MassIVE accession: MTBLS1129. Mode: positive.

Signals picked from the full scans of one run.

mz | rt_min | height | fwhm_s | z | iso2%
578.429 | 2.61 | 1.1e4 | 2 | - | -
679.500 | 2.61 | 1.0e4 | 3 | - | -
840.738 | 2.61 | 1.0e4 | 2 | - | -
670.926 | 2.61 | 9.1e3 | 2 | - | -
621.950 | 2.61 | 8.9e3 | 2 | - | -
695.216 | 2.61 | 8.7e3 | 2 | - | -
831.746 | 2.61 | 8.7e3 | 2 | 3 | -
782.569 | 2.61 | 7.9e3 | 2 | - | -
694.789 | 2.61 | 7.9e3 | 2 | - | -
715.069 | 2.61 | 7.5e3 | 2 | 1 | -
671.064 | 2.61 | 7.3e3 | 2 | - | -
840.571 | 2.61 | 7.0e3 | 3 | 3 | -
670.783 | 2.61 | 6.7e3 | 2 | 1 | -
770.401 | 2.61 | 6.6e3 | 2 | 1 | -
642.486 | 2.61 | 6.4e3 | 3 | - | -
671.210 | 2.61 | 6.4e3 | 2 | - | -
838.404 | 2.61 | 6.2e3 | 3 | 2 | -
626.062 | 2.61 | 6.1e3 | 2 | - | -
841.065 | 2.61 | 6.1e3 | 2 | - | -
619.198 | 2.61 | 6.0e3 | 2 | - | -
791.743 | 2.61 | 5.8e3 | 3 | 1 | -
619.319 | 2.61 | 5.7e3 | 3 | - | -
713.217 | 2.61 | 5.7e3 | 3 | - | -
924.874 | 2.61 | 5.5e3 | 2 | - | -
998.101 | 2.61 | 5.1e3 | 2 | - | -
713.357 | 2.61 | 4.9e3 | 2 | - | -
642.335 | 2.61 | 4.8e3 | 2 | - | -
713.079 | 2.61 | 4.8e3 | 2 | - | -
552.511 | 2.61 | 4.6e3 | 2 | - | -
997.898 | 2.61 | 4.6e3 | 3 | - | -
777.063 | 2.61 | 4.5e3 | 2 | - | -
749.229 | 2.61 | 4.4e3 | 2 | 3 | -
626.317 | 2.61 | 4.3e3 | 2 | - | -
207.149 | 2.61 | 4.7e4 | 2 | 1 | -
652.806 | 2.61 | 2.6e4 | 2 | 2 | -
660.774 | 2.61 | 2.0e4 | 3 | - | -
993.097 | 2.61 | 8.8e3 | 3 | - | -
448.189 | 2.61 | 7.5e3 | 2 | 3 | -
782.408 | 2.61 | 6.0e3 | 2 | 3 | -
619.071 | 2.61 | 5.0e3 | 3 | 2 | -
745.414 | 2.62 | 1.1e4 | 2 | 1 | -
392.187 | 2.62 | 7.8e3 | 2 | 2 | -
373.215 | 2.62 | 7.1e3 | 2 | - | -
574.495 | 2.63 | 7.3e3 | 2 | - | -
442.592 | 2.63 | 5.0e3 | 2 | - | -
593.060 | 2.63 | 9.2e3 | 2 | - | -
677.926 | 2.63 | 7.2e3 | 3 | - | -
383.896 | 2.63 | 6.1e3 | 2 | - | -
677.500 | 2.64 | 1.9e4 | 2 | - | -
677.639 | 2.64 | 1.7e4 | 2 | - | -
790.243 | 2.64 | 1.4e4 | 3 | - | -
677.351 | 2.64 | 1.3e4 | 2 | - | -
677.782 | 2.64 | 1.2e4 | 2 | - | -
592.939 | 2.64 | 1.1e4 | 2 | - | -
733.847 | 2.64 | 1.0e4 | 2 | 2 | -
790.071 | 2.64 | 9.7e3 | 2 | 3 | -
790.577 | 2.64 | 9.2e3 | 2 | - | -
592.810 | 2.64 | 9.1e3 | 2 | 2 | -
502.215 | 2.64 | 8.3e3 | 2 | 3 | -
593.187 | 2.64 | 7.5e3 | 2 | - | -
190.089 | 2.65 | 6.2e3 | 2 | - | -
346.195 | 2.65 | 4.8e3 | 3 | - | -
255.945 | 2.65 | 1.3e4 | 2 | - | -
393.208 | 2.66 | 3.6e4 | 2 | 1 | -
388.253 | 2.66 | 2.4e4 | 2 | 1 | -
593.906 | 2.66 | 2.2e4 | 2 | - | -
594.107 | 2.66 | 2.1e4 | 2 | - | -
593.707 | 2.66 | 1.4e4 | 2 | - | -
371.228 | 2.66 | 1.3e4 | 3 | - | -
594.313 | 2.66 | 1.2e4 | 3 | - | -
742.132 | 2.66 | 7.5e3 | 2 | 2 | -
742.384 | 2.66 | 6.6e3 | 2 | - | -
594.511 | 2.66 | 6.4e3 | 3 | - | -
494.929 | 2.66 | 5.0e3 | 2 | 3 | -
495.087 | 2.67 | 7.1e3 | 2 | - | -
571.097 | 2.67 | 5.6e3 | 2 | - | -
571.297 | 2.67 | 5.2e3 | 2 | - | -
617.827 | 2.67 | 5.1e3 | 2 | - | -
362.242 | 2.67 | 4.8e3 | 2 | - | -
706.088 | 2.67 | 9.4e3 | 3 | - | -
706.229 | 2.67 | 9.2e3 | 3 | - | -
823.599 | 2.67 | 7.5e3 | 2 | - | -
706.370 | 2.67 | 7.2e3 | 3 | - | -
705.941 | 2.67 | 7.1e3 | 2 | - | -
617.950 | 2.67 | 5.9e3 | 2 | - | -
823.425 | 2.67 | 5.3e3 | 2 | 3 | -
823.934 | 2.67 | 5.1e3 | 2 | - | -
667.091 | 2.67 | 4.3e3 | 2 | 2 | -
618.080 | 2.68 | 5.8e3 | 2 | - | -
699.360 | 2.68 | 4.9e3 | 2 | - | -
126.994 | 2.68 | 4.5e3 | 3 | - | -
215.125 | 2.68 | 1.2e4 | 4 | - | -
377.147 | 2.68 | 6.7e3 | 2 | - | -
543.613 | 2.69 | 1.4e4 | 2 | 3 | -
272.183 | 2.69 | 1.4e4 | 2 | - | -
147.091 | 2.69 | 1.3e4 | 4 | 1 | -
336.193 | 2.69 | 4.5e3 | 2 | - | -
417.450 | 2.69 | 4.4e3 | 2 | - | -
617.361 | 2.69 | 2.5e4 | 2 | 1 | -
328.157 | 2.69 | 6.8e3 | 2 | 2 | -
830.401 | 2.70 | 1.0e4 | 3 | - | -
991.225 | 2.70 | 4.4e3 | 2 | 2 | -
948.964 | 2.70 | 3.5e4 | 2 | - | -
766.563 | 2.70 | 3.3e4 | 2 | 1 | -
787.372 | 2.70 | 1.3e4 | 2 | 2 | -
957.697 | 2.70 | 1.2e4 | 2 | 2 | -
793.381 | 2.70 | 1.0e4 | 2 | - | -
830.201 | 2.70 | 9.8e3 | 3 | 1 | -
793.188 | 2.70 | 9.4e3 | 3 | - | -
830.596 | 2.70 | 8.1e3 | 3 | - | -
792.982 | 2.70 | 7.9e3 | 2 | - | -
638.804 | 2.70 | 7.8e3 | 2 | 2 | -
638.967 | 2.70 | 7.6e3 | 3 | - | -
915.195 | 2.70 | 4.9e3 | 2 | 2 | -
766.359 | 2.71 | 2.8e4 | 2 | 1 | -
766.763 | 2.71 | 2.6e4 | 2 | - | -
947.963 | 2.71 | 2.4e4 | 2 | - | -
766.964 | 2.71 | 1.6e4 | 2 | - | -
957.948 | 2.71 | 1.4e4 | 2 | 1 | -
766.163 | 2.71 | 1.2e4 | 2 | 1 | -
793.179 | 2.71 | 9.2e3 | 3 | - | -
630.100 | 2.71 | 8.8e3 | 2 | - | -
774.151 | 2.71 | 8.6e3 | 2 | - | -
787.125 | 2.71 | 7.5e3 | 3 | 2 | -
630.298 | 2.71 | 7.1e3 | 2 | - | -
958.449 | 2.71 | 6.9e3 | 2 | - | -
773.950 | 2.71 | 6.9e3 | 2 | - | -
638.977 | 2.71 | 6.7e3 | 3 | 3 | -
763.166 | 2.71 | 6.1e3 | 2 | - | -
774.350 | 2.71 | 6.1e3 | 2 | - | -
953.955 | 2.71 | 6.0e3 | 2 | - | -
830.793 | 2.71 | 5.7e3 | 2 | - | -
915.448 | 2.71 | 5.0e3 | 2 | - | -
629.896 | 2.71 | 4.8e3 | 2 | - | -
957.442 | 2.71 | 4.8e3 | 2 | - | -
393.758 | 2.71 | 4.6e3 | 2 | - | -
755.369 | 2.71 | 4.6e3 | 3 | - | -
953.701 | 2.71 | 4.6e3 | 2 | 2 | -
763.768 | 2.71 | 4.5e3 | 2 | - | -
793.581 | 2.71 | 6.3e3 | 3 | - | -
749.374 | 2.72 | 6.4e3 | 2 | - | -
486.590 | 2.72 | 5.9e3 | 2 | - | -
583.901 | 2.72 | 4.5e3 | 2 | - | -
749.124 | 2.72 | 4.4e3 | 2 | 2 | -
583.700 | 2.72 | 5.8e3 | 2 | - | -
583.501 | 2.72 | 4.9e3 | 2 | - | -
511.506 | 2.72 | 4.8e3 | 2 | 2 | -
736.167 | 2.73 | 8.8e3 | 2 | - | -
735.968 | 2.73 | 8.0e3 | 2 | - | -
511.758 | 2.73 | 5.1e3 | 2 | - | -
736.560 | 2.73 | 4.7e3 | 2 | - | -
491.930 | 2.73 | 1.0e4 | 3 | 3 | -
736.369 | 2.74 | 7.2e3 | 2 | - | -
478.489 | 2.74 | 1.0e4 | 2 | - | -
478.238 | 2.74 | 9.4e3 | 2 | 2 | -
637.310 | 2.74 | 5.1e3 | 2 | 3 | -
400.584 | 2.74 | 4.8e3 | 2 | - | -
539.031 | 2.75 | 1.3e4 | 2 | - | -
431.031 | 2.75 | 5.5e3 | 2 | - | -
431.230 | 2.75 | 5.2e3 | 3 | - | -
432.279 | 2.75 | 3.0e4 | 2 | 1 | -
437.235 | 2.75 | 2.9e4 | 2 | 1 | -
538.783 | 2.75 | 2.1e4 | 2 | - | -
538.537 | 2.75 | 1.7e4 | 2 | 1 | -
300.198 | 2.75 | 1.2e4 | 2 | 2 | -
415.253 | 2.75 | 9.2e3 | 2 | - | -
539.281 | 2.75 | 6.4e3 | 3 | - | -
599.389 | 2.76 | 1.9e4 | 2 | 1 | 8
360.238 | 2.76 | 4.6e3 | 3 | - | -
343.128 | 2.76 | 1.0e4 | 2 | 1 | -
688.770 | 2.76 | 5.6e3 | 2 | 2 | -
397.228 | 2.77 | 7.9e3 | 2 | 2 | -
248.220 | 2.78 | 1.3e4 | 2 | - | -
442.927 | 2.78 | 5.1e3 | 2 | 3 | -
245.135 | 2.80 | 5.6e3 | 2 | - | -
255.945 | 2.80 | 1.3e4 | 4 | - | -
609.295 | 2.80 | 8.1e3 | 2 | 1 | -
305.152 | 2.80 | 7.1e3 | 2 | 2 | -
462.257 | 2.80 | 5.0e3 | 2 | - | -
409.198 | 2.80 | 4.3e3 | 2 | 3 | -
273.955 | 2.81 | 6.6e3 | 10 | - | -
298.042 | 2.81 | 5.1e3 | 20 | 1 | -
218.974 | 2.81 | 4.7e3 | 15 | - | -
257.975 | 2.82 | 5.0e3 | 15 | - | -
476.305 | 2.84 | 2.4e4 | 2 | 1 | -
481.261 | 2.84 | 1.9e4 | 2 | - | -
307.980 | 2.84 | 6.0e3 | 3 | - | -
307.483 | 2.85 | 3.0e4 | 3 | - | -
431.999 | 2.85 | 1.2e4 | 3 | 1 | -
597.990 | 2.85 | 6.5e3 | 3 | 1 | -
308.480 | 2.85 | 6.3e3 | 3 | - | -
299.493 | 2.85 | 4.7e3 | 3 | - | -
434.193 | 2.86 | 1.0e4 | 2 | 2 | -
578.254 | 2.86 | 8.9e3 | 2 | 3 | -
433.940 | 2.87 | 1.1e4 | 2 | 2 | -
847.895 | 2.87 | 5.6e3 | 2 | 2 | -
469.751 | 2.87 | 1.2e4 | 2 | - | -
469.500 | 2.87 | 1.0e4 | 2 | 2 | -
625.664 | 2.87 | 4.9e3 | 2 | 3 | -
393.954 | 2.87 | 4.5e3 | 2 | - | -
393.204 | 2.88 | 3.4e4 | 2 | 2 | -
393.452 | 2.88 | 2.8e4 | 2 | - | -
523.932 | 2.88 | 1.8e4 | 2 | 3 | -
516.314 | 2.88 | 6.8e3 | 3 | - | -
360.185 | 2.88 | 6.0e3 | 2 | 3 | -
255.945 | 2.89 | 1.3e4 | 3 | - | -
218.977 | 2.89 | 4.6e3 | 2 | - | -
475.325 | 2.90 | 4.7e3 | 2 | 1 | -
520.332 | 2.91 | 1.8e4 | 2 | - | -
525.286 | 2.91 | 1.2e4 | 2 | - | -
304.212 | 2.93 | 4.4e3 | 2 | - | -
564.319 | 2.93 | 6.9e3 | 2 | 2 | -
273.955 | 2.94 | 5.7e3 | 5 | - | -
599.838 | 2.95 | 6.2e3 | 3 | - | -
218.148 | 2.96 | 6.2e3 | 4 | - | -
185.113 | 2.96 | 5.4e3 | 4 | - | -
168.024 | 2.97 | 4.6e3 | 125 | - | -
564.358 | 2.97 | 1.5e4 | 2 | 1 | -
255.945 | 2.98 | 1.4e4 | 15 | - | -
276.126 | 2.98 | 8.2e3 | 2 | - | -
459.979 | 2.98 | 6.7e3 | 2 | - | -
459.231 | 2.99 | 3.3e4 | 2 | 2 | -
459.478 | 2.99 | 3.1e4 | 2 | - | -
611.971 | 2.99 | 1.3e4 | 2 | 3 | -
239.966 | 2.99 | 8.1e3 | 3 | - | -
218.974 | 2.99 | 4.6e3 | 17 | - | -
468.715 | 2.99 | 4.6e3 | 2 | 2 | -
126.989 | 3.00 | 5.3e3 | 15 | - | -
783.352 | 3.01 | 5.0e3 | 3 | - | -
88.952 | 3.02 | 2.3e4 | 1 | - | -
188.919 | 3.02 | 1.2e4 | 1 | - | -
318.878 | 3.02 | 1.2e4 | 2 | - | -
194.153 | 3.02 | 1.1e4 | 130 | - | -
231.907 | 3.02 | 8.5e3 | 19 | - | -
151.034 | 3.02 | 7.9e3 | 124 | 1 | -
100.112 | 3.02 | 7.6e3 | 1 | - | -
273.951 | 3.02 | 6.0e3 | 6 | - | -
280.094 | 3.02 | 5.8e3 | 3 | - | -
192.940 | 3.02 | 5.3e3 | 2 | - | -
77.038 | 3.02 | 4.7e3 | 2 | - | -
167.012 | 3.02 | 1.9e4 | 125 | - | -
784.358 | 3.03 | 4.7e3 | 3 | 2 | -
613.340 | 3.03 | 6.5e3 | 2 | - | -
608.385 | 3.04 | 1.1e4 | 2 | 1 | -
167.548 | 3.05 | 5.1e3 | 95 | - | -
185.115 | 3.05 | 5.0e3 | 8 | - | -
218.151 | 3.08 | 7.3e3 | 15 | - | -
558.279 | 3.08 | 4.3e3 | 3 | 3 | -
556.990 | 3.09 | 1.1e4 | 2 | 3 | -
652.410 | 3.09 | 9.9e3 | 2 | 1 | -
336.165 | 3.09 | 6.6e3 | 2 | - | -
657.364 | 3.09 | 4.6e3 | 2 | 1 | -
326.067 | 3.09 | 4.6e3 | 2 | - | -
459.749 | 3.10 | 4.4e3 | 2 | 2 | -
726.342 | 3.11 | 1.8e4 | 2 | 2 | -
243.206 | 3.11 | 1.7e4 | 2 | 1 | -
497.546 | 3.11 | 5.7e3 | 2 | - | -
470.762 | 3.12 | 2.1e4 | 2 | 2 | -
273.951 | 3.13 | 5.5e3 | 5 | - | -
936.137 | 3.13 | 4.8e3 | 3 | - | -
422.553 | 3.13 | 4.4e3 | 2 | - | -
936.278 | 3.13 | 4.4e3 | 3 | - | -
257.975 | 3.13 | 4.6e3 | 3 | - | -
935.987 | 3.13 | 4.4e3 | 2 | - | -
273.166 | 3.14 | 1.7e4 | 4 | 1 | -
696.437 | 3.14 | 6.1e3 | 2 | - | -
713.687 | 3.14 | 4.5e3 | 3 | 3 | -
173.081 | 3.15 | 4.5e3 | 3 | - | -
239.088 | 3.15 | 4.4e4 | 3 | - | -
229.139 | 3.15 | 2.0e4 | 6 | 1 | -
217.107 | 3.15 | 9.1e3 | 2 | - | -
204.105 | 3.17 | 7.9e3 | 2 | - | -
257.975 | 3.17 | 4.8e3 | 23 | - | -
241.105 | 3.18 | 9.9e3 | 2 | - | -
239.966 | 3.19 | 7.8e3 | 11 | - | -
740.459 | 3.19 | 5.4e3 | 2 | 1 | -
276.018 | 3.20 | 5.5e3 | 2 | - | -
188.068 | 3.20 | 4.6e3 | 4 | - | -
286.227 | 3.21 | 2.8e4 | 2 | 2 | -
430.243 | 3.21 | 1.4e4 | 2 | 1 | -
272.933 | 3.21 | 9.5e3 | 53 | - | -
271.114 | 3.22 | 5.8e3 | 3 | - | -
298.040 | 3.22 | 4.6e3 | 17 | - | -
784.485 | 3.23 | 5.1e3 | 1 | - | -
255.942 | 3.24 | 1.3e4 | 23 | - | -
645.593 | 3.25 | 5.5e3 | 1 | - | -
232.169 | 3.25 | 4.8e3 | 2 | - | -
622.348 | 3.26 | 8.7e3 | 2 | 2 | -
259.199 | 3.26 | 2.5e4 | 2 | - | -
203.063 | 3.26 | 1.2e4 | 4 | - | -
218.974 | 3.26 | 4.6e3 | 4 | - | -
239.966 | 3.27 | 8.1e3 | 12 | - | -
236.999 | 3.27 | 5.5e3 | 33 | - | -
218.151 | 3.27 | 6.3e3 | 8 | - | -
423.274 | 3.27 | 4.8e3 | 2 | - | -
737.700 | 3.28 | 4.3e3 | 3 | 3 | -
553.782 | 3.28 | 9.0e3 | 2 | 2 | -
553.529 | 3.28 | 7.9e3 | 3 | 2 | -
256.168 | 3.28 | 4.2e3 | 1 | - | -
273.955 | 3.29 | 5.2e3 | 17 | - | -
299.110 | 3.30 | 2.0e4 | 2 | 1 | -
126.990 | 3.30 | 5.2e3 | 17 | - | -
315.077 | 3.30 | 4.5e3 | 2 | - | -
445.288 | 3.31 | 6.0e3 | 2 | 2 | -
744.866 | 3.32 | 5.4e3 | 2 | - | -
215.092 | 3.32 | 5.4e3 | 79 | - | -
712.153 | 3.32 | 1.2e4 | 3 | - | -
846.170 | 3.33 | 2.8e4 | 4 | - | -
766.778 | 3.33 | 1.8e4 | 3 | - | -
185.114 | 3.33 | 1.7e4 | 3 | - | -
712.011 | 3.33 | 1.4e4 | 3 | - | -
857.471 | 3.33 | 1.2e4 | 4 | - | -
906.007 | 3.33 | 1.1e4 | 3 | - | -
779.798 | 3.33 | 9.1e3 | 3 | - | -
952.631 | 3.33 | 7.1e3 | 5 | - | -
769.247 | 3.33 | 4.7e4 | 4 | - | -
769.431 | 3.33 | 3.1e4 | 4 | - | -
845.969 | 3.33 | 3.1e4 | 3 | - | -
650.979 | 3.33 | 1.7e4 | 3 | - | -
651.132 | 3.33 | 1.5e4 | 3 | - | -
769.612 | 3.33 | 1.3e4 | 5 | - | -
714.647 | 3.33 | 1.2e4 | 3 | - | -
766.934 | 3.33 | 1.1e4 | 3 | - | -
857.573 | 3.33 | 8.7e3 | 3 | - | -
846.470 | 3.33 | 8.6e3 | 4 | - | -
651.284 | 3.33 | 8.4e3 | 3 | - | -
906.190 | 3.33 | 7.4e3 | 3 | - | -
857.769 | 3.33 | 5.4e3 | 3 | - | -
952.856 | 3.33 | 5.2e3 | 4 | - | -
705.228 | 3.34 | 4.2e4 | 4 | - | -
705.392 | 3.34 | 2.7e4 | 4 | - | -
779.615 | 3.34 | 1.5e4 | 3 | - | -
846.374 | 3.34 | 1.5e4 | 4 | - | -
857.371 | 3.34 | 1.1e4 | 3 | - | -
714.814 | 3.34 | 9.6e3 | 3 | - | -
952.523 | 3.34 | 6.8e3 | 4 | - | -
769.793 | 3.34 | 5.9e3 | 3 | - | -
779.979 | 3.34 | 5.1e3 | 3 | - | -
714.980 | 3.34 | 5.0e3 | 3 | - | -
996.814 | 3.34 | 4.3e3 | 3 | - | -
279.092 | 3.34 | 8.6e3 | 116 | 1 | -
126.994 | 3.34 | 4.4e3 | 2 | - | -
240.150 | 3.35 | 2.2e4 | 2 | - | -
467.300 | 3.35 | 6.8e3 | 2 | 2 | -
715.509 | 3.35 | 4.6e3 | 2 | - | -
536.285 | 3.35 | 9.1e3 | 3 | - | -
846.570 | 3.35 | 6.0e3 | 3 | - | -
536.779 | 3.35 | 6.0e3 | 2 | 2 | -
940.305 | 3.36 | 1.3e4 | 3 | - | -
940.406 | 3.36 | 9.2e3 | 6 | - | -
939.959 | 3.37 | 2.6e4 | 7 | - | -
594.546 | 3.37 | 6.3e3 | 2 | 2 | -
594.295 | 3.37 | 6.2e3 | 2 | 2 | -
641.247 | 3.37 | 5.4e3 | 2 | - | -
940.066 | 3.37 | 2.8e4 | 5 | - | -
940.179 | 3.37 | 2.5e4 | 6 | - | -
942.394 | 3.37 | 9.9e3 | 2 | 1 | 42
489.311 | 3.38 | 8.9e3 | 2 | 1 | -
998.754 | 3.38 | 2.7e4 | 2 | - | -
887.782 | 3.38 | 1.3e4 | 4 | - | -
940.523 | 3.38 | 5.4e3 | 6 | - | -
491.792 | 3.38 | 4.7e3 | 2 | 2 | -
341.129 | 3.38 | 4.3e3 | 2 | - | -
859.934 | 3.39 | 4.3e3 | 2 | 2 | -
933.001 | 3.39 | 2.1e4 | 4 | - | -
830.355 | 3.39 | 7.5e3 | 4 | - | -
991.689 | 3.39 | 6.0e3 | 4 | - | -
922.620 | 3.39 | 4.8e3 | 4 | - | -
991.190 | 3.41 | 2.6e4 | 3 | - | -
933.299 | 3.41 | 9.7e3 | 5 | - | -
922.502 | 3.41 | 5.1e3 | 3 | - | -
511.328 | 3.42 | 9.1e3 | 2 | 2 | -
513.806 | 3.42 | 5.2e3 | 2 | 2 | -
203.063 | 3.43 | 1.5e4 | 3 | 1 | -
991.565 | 3.43 | 8.7e3 | 2 | - | -
805.593 | 3.43 | 4.3e3 | 2 | - | -
805.386 | 3.44 | 4.7e3 | 2 | - | -
533.339 | 3.44 | 1.0e4 | 2 | 1 | -
126.989 | 3.44 | 4.6e3 | 7 | - | -
535.817 | 3.45 | 6.1e3 | 2 | - | -
723.803 | 3.47 | 7.7e3 | 4 | - | -
126.995 | 3.47 | 4.4e3 | 3 | - | -
557.829 | 3.47 | 6.4e3 | 2 | 2 | -
904.499 | 3.47 | 5.5e3 | 4 | - | -
555.351 | 3.48 | 1.3e4 | 2 | 2 | -
304.247 | 3.48 | 1.1e4 | 2 | - | -
723.873 | 3.48 | 7.9e3 | 2 | - | -
218.151 | 3.48 | 6.1e3 | 8 | - | -
229.139 | 3.48 | 4.8e3 | 7 | - | -
775.573 | 3.49 | 7.1e3 | 2 | - | -
239.966 | 3.50 | 7.8e3 | 13 | 1 | -
577.367 | 3.50 | 1.3e4 | 2 | 2 | -
331.208 | 3.50 | 9.6e3 | 4 | - | -
579.845 | 3.50 | 6.6e3 | 2 | - | -
199.187 | 3.50 | 4.5e3 | 155 | - | -
98.983 | 3.51 | 5.6e3 | 3 | - | -
298.045 | 3.52 | 5.0e4 | 1 | - | -
198.940 | 3.52 | 1.8e4 | 1 | 1 | -
188.919 | 3.52 | 1.1e4 | 1 | - | -
231.908 | 3.52 | 8.7e3 | 48 | - | -
